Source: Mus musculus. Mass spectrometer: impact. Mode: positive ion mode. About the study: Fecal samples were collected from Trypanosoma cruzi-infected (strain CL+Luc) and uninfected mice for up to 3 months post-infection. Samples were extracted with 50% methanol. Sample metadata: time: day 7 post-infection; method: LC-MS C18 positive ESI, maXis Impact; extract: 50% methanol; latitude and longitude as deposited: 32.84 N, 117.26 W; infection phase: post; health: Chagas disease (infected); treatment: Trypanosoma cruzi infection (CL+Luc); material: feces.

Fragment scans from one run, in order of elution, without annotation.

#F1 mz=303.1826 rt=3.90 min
- +++ > 40 %: 180.106
- ++ 10–40 %: 93.076	119.089	120.085	124.082	138.096	145.106	157.108	181.110	255.116
- + ≤ 10 %: 95.089	105.074	110.076	117.076	121.101	130.070	143.091	144.083	147.122	159.122	187.152	257.126

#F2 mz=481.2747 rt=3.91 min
- +++ > 40 %: 126.027	356.246
- ++ 10–40 %: 85.034	144.106	149.137	167.146	180.106	231.162	269.178	302.145	320.154	355.261	357.249
- + ≤ 10 %: 120.085	148.080	156.082	162.117	213.152	225.163	232.165	297.173	315.184

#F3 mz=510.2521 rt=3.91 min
- +++ > 40 %: 260.060	273.171	357.229
- ++ 10–40 %: 120.085	157.992	188.038	215.129	318.101	331.212	358.232	376.142	434.184
- + ≤ 10 %: 136.082	156.081	184.078	216.131	223.132	261.064	313.201	332.216	377.149	435.184

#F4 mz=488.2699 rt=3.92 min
- +++ > 40 %: 238.078
- ++ 10–40 %: 108.015	152.042	166.057	180.036	215.144	239.080
- + ≤ 10 %: 86.101	120.086	126.026	145.066	197.134	198.045	206.120	214.160	240.075	243.138	245.190	263.144	333.149	339.230	486.314

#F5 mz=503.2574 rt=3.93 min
- +++ > 40 %: 148.008	238.078
- ++ 10–40 %: 108.017	110.076	116.074	120.085	126.027	136.078	152.042	159.096	166.056	167.073	173.131	180.036	229.159	319.152	342.137	347.129	416.266	444.168	500.294	501.221

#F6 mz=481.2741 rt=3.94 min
- +++ > 40 %: 126.027	137.065	356.247	479.286
- ++ 10–40 %: 85.035	86.102	110.076	120.085	144.106	148.079	149.137	156.081	167.146	173.131	180.106	187.148	231.161	269.178	302.145	355.261	357.248	436.284

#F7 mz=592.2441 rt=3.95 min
- +++ > 40 %: 209.136	333.224	351.234	476.249
- ++ 10–40 %: 126.026	210.139	227.146	315.214	334.226	343.169	352.237	458.239	477.251
- + ≤ 10 %: 120.087	187.113	199.151	208.067	215.145	263.142	300.196	459.239	478.252

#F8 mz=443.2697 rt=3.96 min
- +++ > 40 %: 206.121
- ++ 10–40 %: 107.054	130.127	207.124	278.178	295.205
- + ≤ 10 %: 149.064	277.194	279.183	296.208

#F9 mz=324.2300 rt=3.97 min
- +++ > 40 %: 105.075	131.089	133.106	147.121	149.101
- ++ 10–40 %: 86.102	91.059	93.075	109.069	119.090	129.074	132.106	151.080	151.117	175.116	193.126
- + ≤ 10 %: 81.075	107.090	121.106	134.109	147.084	157.103

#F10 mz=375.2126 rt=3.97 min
- +++ > 40 %: 303.181
- ++ 10–40 %: 304.184

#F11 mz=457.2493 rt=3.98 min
- +++ > 40 %: 206.121	309.183
- ++ 10–40 %: 107.054	126.096	143.122	144.106	207.124	229.158	291.172	292.158
- + ≤ 10 %: 70.072	86.102	98.065	125.112	127.099	130.091	149.064	187.148	199.185	230.160	293.162	310.187

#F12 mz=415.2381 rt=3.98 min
- +++ > 40 %: 86.102	137.064	143.122	171.117	220.137	237.163	250.148
- ++ 10–40 %: 107.054	116.076	120.086	127.090	132.108	159.095	179.074	221.139	245.192	251.147	267.175	271.173	377.284	395.294	413.250

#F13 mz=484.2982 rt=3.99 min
- +++ > 40 %: 206.121	318.221	336.230
- ++ 10–40 %: 207.124	277.194	319.214	337.233
- + ≤ 10 %: 107.054	114.096	149.064	171.153	205.137	278.198	320.210	484.294

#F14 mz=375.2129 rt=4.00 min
- +++ > 40 %: 303.181
- ++ 10–40 %: 304.184
- + ≤ 10 %: 147.121	305.187	317.194	322.276

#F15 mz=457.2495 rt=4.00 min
- +++ > 40 %: 206.122	229.158	251.142
- ++ 10–40 %: 70.071	86.102	107.054	126.096	143.123	144.108	148.116	192.104	207.123	291.171	292.159	309.183	343.084
- + ≤ 10 %: 107.092	187.149	199.185	215.146	252.147	310.188

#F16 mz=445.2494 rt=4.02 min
- +++ > 40 %: 137.064	250.147	267.174
- ++ 10–40 %: 179.074	251.151	268.176
- + ≤ 10 %: 72.087	138.068

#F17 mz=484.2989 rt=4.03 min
- +++ > 40 %: 206.122	318.220
- ++ 10–40 %: 156.082	207.124	277.194	319.208	336.232	337.233	484.302
- + ≤ 10 %: 107.054	110.076	114.097	137.064	149.064	171.154	205.138	278.199	320.202	436.282	438.298	439.302	482.290

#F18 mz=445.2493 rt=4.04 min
- +++ > 40 %: 137.064	250.147	267.174
- ++ 10–40 %: 179.074	251.150	268.177
- + ≤ 10 %: 72.087	138.068

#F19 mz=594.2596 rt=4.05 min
- +++ > 40 %: 335.240	460.253	478.264
- ++ 10–40 %: 126.026	208.068	227.146	253.162	317.229	336.243	353.250	461.257	479.267
- + ≤ 10 %: 199.152	229.162	235.151	318.233	352.160	354.254	378.176	462.255	480.267	496.274

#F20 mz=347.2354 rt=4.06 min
- +++ > 40 %: 273.171	345.191
- ++ 10–40 %: 145.106	147.121	159.121	161.136	274.174	311.204	329.216
- + ≤ 10 %: 105.075	107.090	119.090	121.106	131.090	133.104	157.107	171.120	173.137	175.116	217.128	228.052	253.200

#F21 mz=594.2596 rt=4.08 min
- +++ > 40 %: 335.240	460.253	462.269	478.264
- ++ 10–40 %: 126.026	208.068	227.147	253.161	317.230	336.243	337.255	353.250	461.256	463.272	479.267	480.271
- + ≤ 10 %: 209.136	229.162	319.245	338.258	352.161	354.254

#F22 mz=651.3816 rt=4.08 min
- +++ > 40 %: 264.127	282.136	311.177	341.188	359.199	369.184	377.209	387.194
- ++ 10–40 %: 116.076	229.158	261.162	339.173	360.202	388.198	395.220	405.204	452.257	482.267	500.278	518.289	567.320	597.331

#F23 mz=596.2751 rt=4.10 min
- +++ > 40 %: 337.255	462.269
- ++ 10–40 %: 126.026	208.068	227.147	319.245	338.259	463.272
- + ≤ 10 %: 159.121	199.152	209.136	213.168	227.183	241.199	320.249	335.240	352.161	460.254	464.271	478.265	480.279	481.283

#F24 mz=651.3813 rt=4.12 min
- +++ > 40 %: 264.127	282.137	311.179	341.189	359.199	369.182	387.194	482.267
- ++ 10–40 %: 86.101	116.076	229.159	339.174	342.192	377.211	395.222	405.202	452.255	500.278	516.189	534.197	552.211	597.329

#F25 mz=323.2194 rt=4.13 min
- +++ > 40 %: 131.075
- ++ 10–40 %: 59.057	103.080
- + ≤ 10 %: 73.034	85.070	91.060	105.075	117.096	121.105	132.080	133.107	138.096	147.122	149.084	164.076	167.092	189.115	196.090

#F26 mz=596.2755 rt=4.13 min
- +++ > 40 %: 337.255	462.269
- ++ 10–40 %: 126.027	208.067	227.147	319.245	338.259	463.272
- + ≤ 10 %: 159.121	185.136	199.152	209.136	211.152	213.167	227.183	241.198	320.249	352.161	354.176	464.271	480.279	481.282

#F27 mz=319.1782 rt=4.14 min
- +++ > 40 %: 148.080	166.090	194.085
- ++ 10–40 %: 134.064	149.084	176.075
- + ≤ 10 %: 91.060	106.070	107.080	120.086	124.081	131.077	132.087	135.072	136.081	145.105	167.093	177.079	195.089	231.155	259.149	273.164

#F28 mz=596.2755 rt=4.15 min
- +++ > 40 %: 337.255	462.269
- ++ 10–40 %: 126.026	208.067	227.146	319.245	338.259	463.272
- + ≤ 10 %: 159.121	185.137	199.151	209.136	211.152	213.167	227.183	229.161	241.198	320.249	352.160	464.270	480.279	481.282

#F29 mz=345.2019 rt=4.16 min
- +++ > 40 %: 273.170
- ++ 10–40 %: 274.174

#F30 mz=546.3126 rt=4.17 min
- +++ > 40 %: 238.078
- ++ 10–40 %: 108.016	152.042	166.057	180.037	239.081
- + ≤ 10 %: 85.034	126.026	130.054	162.026	181.040	198.050	240.076	296.118
